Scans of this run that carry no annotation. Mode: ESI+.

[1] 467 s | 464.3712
74.098(60)
88.114(1)
133.085(1)
171.143(2)
391.277(3)
417.313(1)
423.322(4)
446.379(3)
447.111(9)
447.256(1)
447.343(4)
447.399(1)
464.374(100)

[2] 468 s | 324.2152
59.061(5)
149.022(37)
205.074(5)
205.083(18)
279.143(4)
279.163(22)
324.218(100)

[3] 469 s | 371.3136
59.064(100)
71.087(11)
83.052(12)
88.116(9)
111.042(34)
111.053(20)
129.055(76)
129.061(15)
147.066(62)
173.136(8)
241.168(20)
268.266(32)
268.984(74)
285.169(76)
371.308(72)

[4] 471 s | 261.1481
59.061(10)
98.976(100)
99.980(3)
140.007(4)
158.998(42)
159.028(4)
159.998(35)
160.007(17)
160.038(46)
201.014(14)
201.027(9)
201.061(61)
226.122(5)

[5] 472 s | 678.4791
89.061(1)
133.094(1)
177.119(1)
221.137(1)
247.202(1)
253.257(1)
291.235(3)
407.243(1)
535.312(1)
580.540(25)
661.420(1)
661.461(11)
678.483(100)

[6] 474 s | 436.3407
71.093(1)
149.023(40)
167.033(2)
261.048(5)
279.151(25)
377.120(18)
377.137(12)
391.279(9)
391.297(26)
395.111(13)
419.272(13)
419.317(26)
436.337(100)

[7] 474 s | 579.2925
301.141(100)
579.292(18)

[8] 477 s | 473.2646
59.062(10)
88.113(1)
195.098(2)
301.145(5)
303.005(1)
316.180(1)
352.820(1)
413.264(27)
415.270(3)
415.288(1)
436.830(1)
473.266(100)

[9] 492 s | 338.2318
59.063(100)
60.065(15)
60.084(18)
88.113(3)
93.068(1)
101.060(1)
135.118(2)
149.023(5)
279.163(5)
280.094(3)
285.251(2)
303.131(1)
321.277(5)
321.313(12)

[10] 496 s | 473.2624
59.063(15)
88.112(1)
195.064(1)
195.101(1)
211.011(1)
249.024(1)
301.142(5)
413.267(27)
414.261(3)
415.268(1)
473.266(100)

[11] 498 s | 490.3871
83.088(2)
88.114(3)
99.051(1)
100.113(37)
102.063(1)
102.132(3)
103.077(1)
149.025(2)
197.111(1)
204.977(1)
313.278(2)
318.092(1)
318.110(2)
327.309(2)
342.014(1)
391.286(4)
408.000(1)
430.161(2)
431.252(2)
433.291(1)
455.220(1)
455.334(10)
473.245(3)
473.275(3)
473.298(7)
473.342(2)
473.400(9)
490.390(100)

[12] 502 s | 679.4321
133.084(1)
177.112(1)
248.213(2)
292.239(3)
399.116(5)
413.275(2)
455.180(13)
511.243(100)
536.312(1)
551.323(2)
567.304(46)
581.540(10)
619.519(2)
623.369(50)
661.451(2)
662.460(11)
663.434(2)
663.461(4)

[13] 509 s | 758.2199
147.065(1)
207.032(1)
221.084(3)
266.998(1)
281.051(14)
295.103(1)
326.965(1)
341.018(6)
355.068(5)
415.036(5)
429.087(9)
503.106(13)
741.196(1)
755.803(1)
758.220(100)

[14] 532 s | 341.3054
59.063(5)
88.113(3)
91.053(3)
118.947(2)
121.101(2)
152.063(11)
165.070(9)
167.086(6)
174.972(2)
220.984(4)
228.096(3)
229.042(9)
247.053(6)
265.067(6)
280.992(2)
281.021(4)
301.143(9)
304.901(3)
323.228(8)
341.304(100)

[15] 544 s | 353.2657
59.063(2)
74.098(29)
75.101(10)
88.114(1)
123.082(1)
127.091(1)
198.125(1)
209.076(1)
232.914(4)
235.132(2)
248.966(1)
248.985(1)
270.113(1)
291.053(1)
292.863(3)
292.976(2)
293.066(2)
294.211(1)
336.153(1)
353.265(100)

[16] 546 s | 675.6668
360.352(17)
640.627(100)
658.639(2)
675.661(13)

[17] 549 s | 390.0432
59.065(14)
88.111(10)
102.130(14)
112.097(8)
149.024(100)
187.094(15)
266.992(29)
270.030(18)
276.911(59)
279.146(6)
294.909(61)
330.045(19)
337.246(52)
346.004(13)
348.803(60)
348.985(67)
349.056(60)
349.075(53)
355.060(13)
371.915(27)
372.149(27)
372.943(21)
373.130(14)
373.176(14)
373.213(7)

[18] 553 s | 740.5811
82.946(11)
180.077(4)
321.260(3)
350.340(7)
360.347(8)
400.337(9)
460.339(8)
460.365(11)
467.385(5)
640.637(4)
680.621(100)
681.620(70)
682.629(33)
705.566(4)
722.617(12)
722.686(3)
722.727(5)

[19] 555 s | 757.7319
100.113(9)
337.241(34)
338.244(24)
416.311(2)
637.524(3)
696.591(8)
697.589(100)
698.581(2)
757.738(61)

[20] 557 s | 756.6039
337.243(14)
366.143(1)
397.308(1)
416.302(1)
416.320(1)
445.191(1)
483.350(1)
483.393(1)
696.583(24)
715.446(2)
715.484(1)
721.583(2)
754.212(1)
756.609(100)

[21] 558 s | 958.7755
301.140(28)
607.387(1)
663.453(7)
680.620(100)
821.469(2)
851.504(1)
854.601(2)
881.567(1)
898.595(1)
958.773(49)

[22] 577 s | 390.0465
59.065(17)
88.114(13)
112.084(19)
128.956(15)
149.030(27)
150.025(11)
167.039(35)
184.986(18)
215.980(20)
267.002(29)
271.920(15)
276.896(86)
279.161(45)
294.907(73)
311.934(24)
312.988(32)
329.903(41)
329.934(41)
330.034(16)
349.001(42)
349.057(17)
352.027(34)
355.167(17)
355.242(11)
355.278(34)
371.904(17)
373.215(17)
373.230(100)

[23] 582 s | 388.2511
57.072(3)
88.113(11)
89.062(7)
101.059(8)
102.127(5)
111.043(12)
129.055(47)
133.087(10)
147.064(19)
177.111(9)
239.154(5)
241.179(22)
242.963(6)
259.190(22)
286.919(4)
302.151(6)
302.987(4)
327.925(4)
327.959(4)
328.009(5)
328.066(3)
328.080(4)
353.249(4)
353.299(3)
371.167(3)
371.227(73)
371.315(100)
388.254(91)

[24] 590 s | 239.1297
59.052(11)
77.039(5)
80.948(8)
84.083(6)
88.113(8)
102.129(13)
105.034(42)
116.143(5)
117.092(5)
123.079(5)
127.049(12)
133.084(5)
138.061(5)
152.070(8)
155.047(7)
163.075(100)
163.116(7)
169.100(7)
170.078(6)
179.057(9)
179.995(5)
180.981(6)
197.103(14)
197.133(5)
221.112(11)
221.155(5)
222.091(6)
222.157(10)

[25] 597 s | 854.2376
548.771(4)
549.779(31)
550.785(5)
612.884(2)
613.889(16)
614.891(2)
854.237(100)

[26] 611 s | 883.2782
577.807(1)
578.814(15)
579.821(16)
580.827(10)
581.834(4)
582.836(1)
609.864(1)
610.871(8)
611.875(8)
612.882(5)
613.891(2)
883.273(100)

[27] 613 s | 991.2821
223.064(4)
281.050(6)
282.050(3)
297.087(3)
341.014(8)
355.070(19)
356.069(13)
357.073(12)
371.102(17)
372.104(15)
373.101(7)
429.079(8)
429.102(3)
430.082(5)
431.080(6)
445.114(4)
445.138(6)
446.146(4)
887.104(8)
890.251(7)
906.259(5)
931.099(3)
931.319(4)
931.409(8)
951.110(3)
961.298(3)
973.031(3)
991.282(100)

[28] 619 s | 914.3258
608.860(2)
609.865(26)
610.871(24)
611.878(17)
612.884(10)
613.890(8)
614.895(1)
911.412(1)
914.325(100)

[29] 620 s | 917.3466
610.929(1)
611.879(10)
612.884(62)
613.891(46)
614.894(6)
914.413(2)
917.342(100)

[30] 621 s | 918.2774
611.918(4)
612.885(31)
613.890(100)
614.898(31)
615.895(3)
915.418(4)

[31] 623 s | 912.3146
606.846(3)
607.853(32)
608.860(37)
609.865(33)
610.872(25)
611.878(19)
612.884(12)
613.890(5)
614.894(1)
909.398(1)
912.312(100)

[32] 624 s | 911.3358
605.838(8)
606.847(86)
607.853(100)
608.860(98)
609.866(77)
610.870(61)
611.878(46)
612.885(26)
613.892(10)
908.404(2)

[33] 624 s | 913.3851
607.854(11)
608.859(92)
609.866(100)
610.872(89)
611.878(67)
612.884(44)
613.891(20)
614.894(3)
910.406(3)

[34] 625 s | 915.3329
608.862(1)
608.929(1)
609.867(12)
610.871(62)
611.878(64)
612.884(50)
613.890(27)
614.895(4)
912.404(3)
915.331(100)

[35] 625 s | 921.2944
611.880(1)
612.884(1)
613.891(3)
614.895(8)
615.898(12)
616.901(11)
632.853(1)
633.859(1)
918.352(1)
921.299(100)

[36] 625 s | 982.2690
88.113(4)
922.301(15)
923.292(9)
923.351(1)
923.379(1)
924.305(24)
924.378(1)
982.265(100)

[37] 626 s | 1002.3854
102.091(2)
102.128(22)
103.089(1)
103.131(2)
104.071(1)
612.864(1)
613.892(1)
614.899(1)
917.222(2)
917.255(4)
917.291(9)
919.308(2)
920.285(100)
920.374(2)
984.330(1)

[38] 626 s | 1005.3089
920.288(22)
922.296(1)
923.304(84)
961.295(4)
1005.299(100)

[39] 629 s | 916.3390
610.873(5)
611.879(41)
612.886(38)
613.891(16)
614.895(2)
913.409(1)
916.338(100)

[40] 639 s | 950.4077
612.884(2)
613.891(19)
614.893(2)
644.942(3)
645.947(37)
646.951(3)
950.407(100)

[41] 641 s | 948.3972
611.874(8)
612.884(8)
613.899(2)
642.886(1)
642.930(2)
643.932(16)
644.939(15)
645.946(6)
948.394(100)

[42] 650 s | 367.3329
88.113(100)
89.116(35)
147.118(1)
161.132(1)
322.315(1)
367.335(16)

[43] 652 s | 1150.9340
301.141(4)
302.148(1)
871.769(34)
872.773(100)
1150.924(35)

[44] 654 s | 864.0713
564.514(10)
579.517(100)
786.673(29)
786.691(35)
804.673(35)
828.687(48)
828.837(48)

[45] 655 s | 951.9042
60.085(1)
102.088(1)
102.129(11)
103.034(1)
103.088(4)
103.132(1)
579.541(2)
580.512(1)
580.546(2)
885.770(1)
891.766(1)
891.787(1)
891.825(1)
951.903(100)

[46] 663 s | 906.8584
521.456(1)
549.470(1)
549.486(1)
577.511(2)
577.536(1)
579.528(2)
579.556(1)
605.545(30)
607.567(15)
633.582(5)
633.604(1)
635.578(1)
635.604(5)
649.614(2)
661.603(2)
663.613(2)
663.641(1)
846.540(1)
846.576(1)
846.799(2)
847.011(1)
889.833(2)
906.845(100)

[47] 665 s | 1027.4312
225.194(1)
616.925(1)
633.927(11)
634.934(77)
635.938(10)
758.996(1)
759.029(1)
760.016(13)
761.021(2)
902.313(1)
1027.427(100)

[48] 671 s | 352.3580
74.098(76)
86.098(1)
149.023(1)
352.357(100)

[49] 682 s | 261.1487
82.943(20)
98.974(100)
101.956(7)
117.914(8)
139.998(26)
142.039(78)
201.051(10)
201.061(21)
220.027(11)

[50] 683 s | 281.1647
65.040(1)
93.034(1)
121.031(4)
122.032(3)
123.032(2)
149.024(56)
150.027(79)
151.029(100)
205.084(5)
206.090(10)
207.092(22)
281.166(26)

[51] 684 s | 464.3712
74.098(72)
88.112(4)
149.024(6)
149.046(1)
171.140(2)
223.060(1)
343.016(2)
382.313(3)
423.125(1)
423.325(6)
429.092(2)
447.122(6)
464.370(100)

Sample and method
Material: lipid standards
Method: positive mode
Run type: standard
Dataset: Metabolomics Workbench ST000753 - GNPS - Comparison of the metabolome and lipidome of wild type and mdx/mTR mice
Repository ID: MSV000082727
